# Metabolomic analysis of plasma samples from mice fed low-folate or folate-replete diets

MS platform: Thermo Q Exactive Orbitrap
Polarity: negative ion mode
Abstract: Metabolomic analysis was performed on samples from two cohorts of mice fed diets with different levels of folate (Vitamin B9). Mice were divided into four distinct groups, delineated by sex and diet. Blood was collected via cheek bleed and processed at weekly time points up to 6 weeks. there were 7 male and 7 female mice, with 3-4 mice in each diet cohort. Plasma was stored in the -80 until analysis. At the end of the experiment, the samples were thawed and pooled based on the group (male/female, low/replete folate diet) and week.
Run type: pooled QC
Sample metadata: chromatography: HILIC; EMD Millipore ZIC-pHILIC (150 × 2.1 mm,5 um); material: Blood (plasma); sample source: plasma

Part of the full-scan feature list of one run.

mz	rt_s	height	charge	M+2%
136.041	584	2.8e4	-	-
272.087	585	1.2e5	-	-
258.071	585	4.7e4	-	-
77.029	585	3.6e4	-	-
281.088	585	3.5e4	-	-
181.062	585	2.9e4	-	-
201.050	585	2.8e4	-	-
329.031	585	2.8e4	-	-
247.990	585	2.5e4	-	-
102.020	585	2.3e4	-	-
74.025	587	1.8e5	-	-
896.911	587	1.2e5	2	-
265.084	587	7.3e4	-	-
166.010	587	5.3e4	-	-
288.106	587	5.3e4	-	-
293.080	587	3.7e4	-	-
271.975	587	3.3e4	-	-
249.980	587	2.6e4	-	-
236.031	587	2.6e4	-	-
243.071	587	2.3e4	-	-
196.904	587	2.3e4	-	-
166.018	588	2.3e5	1	-
235.068	588	2.2e5	-	-
337.968	588	1.5e5	-	-
144.028	588	8.9e4	-	-
279.000	588	8.1e4	-	-
182.013	588	6.8e4	-	-
231.982	588	6.8e4	-	-
235.954	588	4.9e4	-	-
213.077	588	4.7e4	-	-
446.152	588	3.4e4	-	-
898.412	588	3.2e4	-	-
164.003	588	3.2e4	-	-
144.016	588	3.1e4	-	-
315.124	588	3.1e4	-	-
72.009	588	3.0e4	-	-
184.008	588	2.9e4	-	-
199.986	588	2.8e4	-	-
247.956	588	2.8e4	-	-
159.993	588	2.6e4	-	-
307.115	588	2.6e4	-	-
282.008	589	2.0e5	-	-
340.069	589	8.3e4	1	-
359.986	589	5.8e4	-	-
308.043	589	3.4e4	-	-
299.983	589	2.6e4	-	-
285.987	590	7.4e4	-	-
382.102	590	7.1e4	-	-
279.998	590	6.9e4	-	-
207.831	590	4.8e4	-	-
94.984	590	4.0e4	-	-
155.083	590	3.2e4	-	-
341.976	590	2.8e4	-	-
337.079	590	2.7e4	-	-
273.071	590	2.4e4	-	-
301.114	591	1.9e5	-	-
323.096	591	3.2e4	-	-
352.859	591	2.3e4	-	-
321.086	593	8.0e4	-	-
305.121	593	3.5e4	-	-
475.967	593	3.0e4	-	-
173.082	593	2.8e4	-	-
208.021	594	8.3e4	-	-
107.067	594	7.5e4	-	-
214.035	594	6.0e4	-	-
230.046	594	5.0e4	-	-
266.067	594	4.3e4	-	-
129.033	594	4.3e4	-	-
252.037	594	4.2e4	-	-
315.082	594	3.4e4	-	-
242.997	594	3.0e4	-	-
184.002	594	2.7e4	-	-
280.006	594	2.6e4	-	-
397.989	595	1.9e5	1	-
102.056	595	1.7e5	-	-
151.057	595	1.7e5	-	-
343.124	595	1.2e5	-	-
349.138	595	8.4e4	-	-
320.012	595	8.1e4	-	-
157.062	595	5.2e4	-	-
321.096	595	4.4e4	-	-
273.992	595	2.6e4	-	-
199.062	595	2.6e4	-	-
349.185	596	2.1e5	1	-
426.032	596	1.7e5	1	-
404.003	596	1.3e5	1	-
205.833	596	1.2e5	-	-
408.022	596	8.6e4	-	-
365.106	596	7.7e4	-	-
191.057	596	7.1e4	-	-
371.120	596	5.8e4	-	-
326.026	596	5.6e4	-	-
363.133	596	5.1e4	-	-
516.206	596	4.9e4	-	-
207.051	596	4.5e4	-	-
178.060	596	4.3e4	-	-
132.080	596	3.8e4	-	-
342.140	596	3.7e4	-	-
309.081	596	3.6e4	-	-
299.104	596	3.4e4	-	-
181.088	596	3.0e4	-	-
214.069	596	3.0e4	-	-
392.018	596	2.6e4	-	-
151.063	596	2.6e4	-	-
126.056	596	2.6e4	-	-
385.115	596	2.5e4	-	-
328.059	596	2.3e4	-	-
247.094	597	2.1e5	-	-
203.835	597	1.2e5	-	-
385.177	597	9.5e4	1	-
212.045	597	7.6e4	-	-
393.149	597	7.5e4	-	-
296.018	597	4.1e4	-	-
415.131	597	3.9e4	-	-
318.009	597	3.8e4	-	-
455.999	597	3.1e4	-	-
166.023	597	3.0e4	-	-
269.076	597	2.7e4	-	-
82.030	597	2.4e4	-	-
236.063	599	2.4e5	-	-
306.077	599	1.6e5	1	-
177.041	599	8.8e4	-	-
254.061	599	5.4e4	-	-
175.086	599	5.0e4	-	-
189.041	599	4.9e4	-	-
131.078	599	3.7e4	-	-
370.037	599	3.4e4	-	-
219.088	599	2.7e4	-	-
336.011	599	2.6e4	-	-
197.042	599	2.4e4	-	-
182.059	599	2.3e4	-	-
130.051	600	1.8e5	-	-
302.035	600	1.2e5	-	-
267.073	600	5.1e4	-	-
185.057	600	4.2e4	-	-
533.977	600	3.3e4	-	-
187.025	600	3.2e4	-	-
221.082	600	2.4e4	-	-
283.105	601	1.0e5	-	-
300.050	601	9.6e4	-	-
111.045	601	3.2e4	-	-
334.119	601	3.0e4	-	-
117.056	601	2.6e4	-	-
342.028	601	2.5e4	-	-
268.050	602	2.7e4	-	-
149.061	602	2.5e4	-	-
221.119	602	2.3e4	-	-
222.037	603	3.3e4	-	-
150.002	603	2.7e4	-	-
218.068	603	2.6e4	-	-
186.041	603	2.5e4	-	-
412.005	603	2.4e4	-	-
440.873	603	2.3e4	-	-
136.038	604	1.4e5	-	-
182.044	604	1.1e5	-	-
119.017	604	8.7e4	-	-
136.044	604	7.6e4	-	-
133.028	604	6.2e4	-	-
466.962	604	4.5e4	-	-
155.072	604	3.9e4	-	-
241.145	604	2.8e4	-	-
461.161	604	2.5e4	-	-
479.157	604	2.3e4	-	-
177.021	604	2.3e4	-	-
159.023	606	2.1e5	-	-
92.048	606	1.4e5	-	-
388.984	606	1.4e5	-	-
199.016	606	6.6e4	-	-
383.974	606	5.8e4	-	-
195.906	606	5.4e4	-	-
139.045	606	4.3e4	-	-
119.030	606	3.9e4	-	-
311.007	606	3.5e4	-	-
624.148	606	2.8e4	-	-
305.995	606	2.7e4	-	-
142.051	607	9.2e4	-	-
154.013	607	7.8e4	-	-
94.978	607	4.2e4	-	-
390.951	607	3.3e4	-	-
412.075	607	3.3e4	-	-
136.992	608	5.4e4	-	-
137.037	608	5.3e4	-	-
279.164	608	3.3e4	-	-
156.031	608	3.2e4	-	-
264.987	608	3.0e4	-	-
252.956	608	2.7e4	-	-
180.067	609	2.3e4	-	-
326.962	610	7.7e4	-	-
248.984	610	7.2e4	-	-
212.963	610	3.9e4	-	-
325.185	610	3.3e4	-	-
275.936	610	3.1e4	-	-
217.084	610	2.7e4	-	-
93.002	610	2.5e4	-	-
173.010	612	2.6e5	-	-
229.012	612	9.8e4	-	-
192.989	612	6.0e4	-	-
410.896	612	6.0e4	-	-
268.087	612	4.6e4	-	-
315.907	612	4.2e4	-	-
258.912	612	2.9e4	-	-
154.999	612	2.9e4	-	-
404.939	612	2.8e4	-	-
488.873	612	2.7e4	-	-
241.095	612	2.3e4	-	-
164.057	613	1.3e5	-	-
237.929	613	1.2e5	-	-
392.885	613	1.0e5	-	-
238.927	613	9.3e4	-	-
135.945	613	6.8e4	-	-
78.959	613	6.1e4	-	-
140.942	613	5.2e4	-	-
298.894	613	4.8e4	-	-
159.952	613	4.2e4	-	-
254.035	613	3.7e4	-	-
142.950	613	3.7e4	-	-
180.935	613	3.2e4	-	-
264.041	613	3.2e4	-	-
470.862	613	2.9e4	-	-
474.843	613	2.6e4	-	-
277.057	613	2.5e4	-	-
314.908	614	2.7e5	-	-
125.900	614	1.2e5	-	-
374.875	614	1.2e5	-	-
332.918	614	1.1e5	-	-
218.919	614	9.9e4	-	-
297.896	614	7.8e4	-	-
312.900	614	5.9e4	-	-
292.062	614	4.4e4	-	-
208.922	614	3.9e4	-	-
79.957	614	3.5e4	-	-
220.927	614	3.5e4	-	-
352.859	614	3.4e4	-	-
254.940	614	3.1e4	-	-
157.015	614	3.0e4	-	-
102.957	614	2.9e4	-	-
422.853	614	2.7e4	-	-
198.945	614	2.6e4	-	-
340.904	614	2.4e4	-	-
467.142	615	8.6e4	-	-
411.091	615	7.2e4	-	-
274.881	615	3.9e4	-	-
287.912	615	3.6e4	-	-
311.170	615	2.9e4	-	-
262.926	615	2.5e4	-	-
489.068	615	2.3e4	-	-
172.951	616	4.2e4	-	-
196.904	616	3.0e4	-	-
223.135	616	2.6e4	-	-
156.944	618	2.2e5	-	-
296.087	618	1.7e5	-	-
313.932	618	7.0e4	-	-
318.069	618	5.0e4	-	-
166.015	619	8.3e4	-	-
210.029	619	6.8e4	-	-
256.094	619	4.8e4	-	-
190.019	619	4.4e4	-	-
343.065	619	3.0e4	-	-
268.902	619	2.7e4	-	-
370.870	620	1.5e5	1	20
294.889	620	8.9e4	-	-
406.904	620	8.0e4	-	-
112.041	620	7.8e4	-	-
122.025	620	6.2e4	-	-
232.011	620	5.4e4	-	-
357.105	620	4.7e4	-	-
430.837	620	3.4e4	-	-
172.952	620	3.2e4	-	-
325.114	620	2.7e4	-	-
195.940	620	2.4e4	-	-
198.955	621	1.8e5	-	-
185.057	621	9.1e4	-	-
196.937	621	2.5e4	-	-
234.922	622	2.0e5	-	-
193.036	622	1.4e5	-	-
293.892	622	1.3e5	-	-
203.068	622	9.9e4	-	-
398.974	622	3.0e4	-	-
175.025	624	2.0e5	-	-
303.132	624	1.7e5	1	-
148.034	624	1.2e5	-	-
222.008	624	9.3e4	-	-
311.902	624	8.4e4	-	-
140.966	624	5.1e4	-	-
156.952	624	5.0e4	-	-
225.050	624	4.5e4	-	-
243.099	624	3.2e4	-	-
141.067	624	3.0e4	-	-
216.922	624	2.9e4	-	-
188.940	625	1.1e5	-	-
74.994	625	4.9e4	-	-
172.951	625	4.2e4	-	-
420.856	625	3.7e4	-	-
297.918	625	3.2e4	-	-
360.889	625	3.2e4	-	-
310.879	625	2.9e4	-	-
184.968	625	2.4e4	-	-
298.914	626	1.1e5	-	-
222.927	626	2.8e4	-	-
276.932	627	1.1e5	-	-
335.903	627	7.0e4	-	-
251.004	627	5.7e4	-	-
244.906	627	5.6e4	-	-
312.012	627	5.0e4	-	-
136.937	627	4.5e4	-	-
150.939	627	3.6e4	-	-
328.982	627	3.3e4	-	-
175.955	627	2.8e4	-	-
235.922	627	2.5e4	-	-
194.940	628	1.9e5	-	-
280.904	628	8.8e4	-	-
206.047	628	8.1e4	-	-
260.024	628	6.4e4	-	-
206.950	628	5.6e4	-	-
234.933	628	4.3e4	-	-
262.908	628	4.0e4	-	-
254.907	628	3.7e4	-	-
279.907	628	2.8e4	-	-
380.907	628	2.8e4	-	-
145.124	628	2.5e4	-	-
212.938	628	2.4e4	-	-
199.955	628	2.3e4	-	-
162.961	629	1.7e5	-	-
358.881	629	1.2e5	1	20
204.914	629	9.3e4	-	-
222.916	629	9.2e4	-	-
180.959	629	8.2e4	-	-
179.057	629	6.7e4	-	-
337.899	629	6.4e4	-	-
380.864	629	5.8e4	-	-
299.914	629	3.1e4	-	-
440.873	629	2.6e4	-	-
228.932	631	1.5e5	-	-
122.968	631	1.1e5	-	-
156.955	631	8.5e4	-	-
134.961	631	7.3e4	-	-
140.979	631	6.6e4	-	-
389.986	631	6.0e4	-	-
398.874	631	4.0e4	-	-
274.003	631	3.5e4	-	-
260.919	631	3.4e4	-	-
290.030	631	3.1e4	-	-
138.942	631	2.9e4	-	-
185.119	631	2.3e4	-	-
390.982	632	2.4e5	1	-
520.941	632	9.3e4	1	-
284.975	632	6.8e4	-	-
83.014	632	5.4e4	-	-
246.930	632	4.8e4	-	-
408.993	632	4.5e4	-	-
188.987	632	4.3e4	-	-
364.986	632	4.0e4	-	-
313.005	632	3.3e4	-	-
231.052	632	3.2e4	-	-
178.935	632	2.6e4	-	-
319.900	632	2.6e4	-	-
242.962	632	2.5e4	-	-
149.035	632	2.3e4	-	-
111.009	633	2.1e5	-	-
442.963	633	2.0e5	1	15
99.009	633	1.4e5	-	-
468.960	633	6.8e4	-	-
197.959	633	4.9e4	-	-
450.949	633	2.5e4	-	-
269.213	633	2.3e4	-	-
134.974	634	1.2e5	-	-
253.051	634	7.2e4	-	-
460.974	634	5.4e4	-	-
338.896	634	4.1e4	-	-
152.981	634	4.0e4	-	-
436.859	634	3.5e4	-	-
130.999	634	3.1e4	-	-
206.997	634	3.0e4	-	-
176.930	634	2.9e4	-	-
250.948	634	2.5e4	-	-
233.078	635	1.3e5	-	-
282.108	635	5.4e4	-	-
298.025	635	5.1e4	-	-
94.984	635	4.1e4	-	-
116.935	635	3.8e4	-	-
307.152	635	3.0e4	-	-
260.126	637	1.1e5	-	-
265.006	637	5.6e4	-	-
357.885	637	3.6e4	-	-
255.060	637	3.4e4	-	-
120.013	638	6.0e4	-	-
458.840	638	2.9e4	-	-
260.999	639	2.2e5	-	-
247.031	639	1.7e5	-	-
243.024	639	1.2e5	-	-
269.013	639	8.8e4	-	-
140.012	639	8.7e4	-	-
259.921	639	5.5e4	-	-
300.992	639	4.5e4	-	-
124.020	639	2.3e4	-	-
150.031	640	2.1e5	-	-
474.935	640	1.2e5	1	16
320.896	640	7.6e4	-	-
105.038	640	6.9e4	-	-
262.995	640	2.6e4	-	-
